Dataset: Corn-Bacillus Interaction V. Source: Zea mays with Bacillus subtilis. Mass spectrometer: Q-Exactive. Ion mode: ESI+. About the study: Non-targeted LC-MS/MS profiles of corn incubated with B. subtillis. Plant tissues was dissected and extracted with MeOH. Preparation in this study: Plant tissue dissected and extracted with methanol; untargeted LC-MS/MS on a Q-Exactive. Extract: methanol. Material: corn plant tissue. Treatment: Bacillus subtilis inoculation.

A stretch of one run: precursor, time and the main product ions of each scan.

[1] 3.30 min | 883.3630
- Weak, up to 25%: 315.0968, 370.1115, 400.1277, 567.2173, 728.2658
- Strong, over 25%: 368.1006, 369.1080, 387.1190, 401.1334, 566.2137

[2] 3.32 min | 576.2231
- Weak, up to 25%: 262.0932, 280.1042, 312.1252, 319.1103
- Strong, over 25%: 337.1209, 369.1471, 397.1412, 429.1688, 430.1728, 501.1901

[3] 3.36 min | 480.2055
- Weak, up to 25%: 121.0649, 133.0646, 185.1323, 203.1433, 213.1270, 231.1378, 250.1517, 277.1431, 427.1602
- Strong, over 25%: 249.1483

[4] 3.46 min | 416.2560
- Weak, up to 25%: 138.0565, 140.0703, 149.1073, 176.0704, 277.1897, 278.1985, 286.1435, 305.1569
- Strong, over 25%: 304.1535, 416.2545

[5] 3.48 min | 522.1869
- Weak, up to 25%: 121.0657, 295.1121, 303.0722, 339.1018, 367.0938, 368.1022, 401.1313, 505.3332
- Strong, over 25%: 399.1187, 400.1224

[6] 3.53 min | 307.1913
- Strong, over 25%: 81.0700, 95.0865, 97.0651, 97.1012, 107.0866, 125.0976, 133.1009, 207.1016, 239.1289, 289.1815

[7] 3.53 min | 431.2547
- Weak, up to 25%: 245.1281, 259.1073, 260.1139, 273.1229, 274.1303, 275.1361, 287.1383, 416.2295
- Strong, over 25%: 431.2539

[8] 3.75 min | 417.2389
- Weak, up to 25%: 136.0996, 149.1069, 177.0541, 260.1853, 280.2095, 305.1383, 315.1211, 333.1333
- Strong, over 25%: 279.2062, 417.2382

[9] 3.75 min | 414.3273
- Weak, up to 25%: 90.0550, 145.0285, 147.0440, 260.1858, 273.2249, 396.3124, 414.3225
- Strong, over 25%: 177.0547, 254.2113, 272.2216

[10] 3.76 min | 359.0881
- Weak, up to 25%: 81.0705, 110.0609, 123.0455, 138.0563, 167.0532, 194.0446, 221.0584, 281.1095, 299.1209
- Strong, over 25%: 166.0499

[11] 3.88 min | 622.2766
- Weak, up to 25%: 184.0736, 221.0562, 278.0747, 349.1870, 350.1873, 475.2325, 577.2633
- Strong, over 25%: 493.2340, 494.2370, 622.2765

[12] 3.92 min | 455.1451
- Weak, up to 25%: 81.0707, 84.0812, 93.0706, 95.0864, 105.0706, 121.0656, 239.0460, 240.0721, 437.1769
- Strong, over 25%: 239.0681
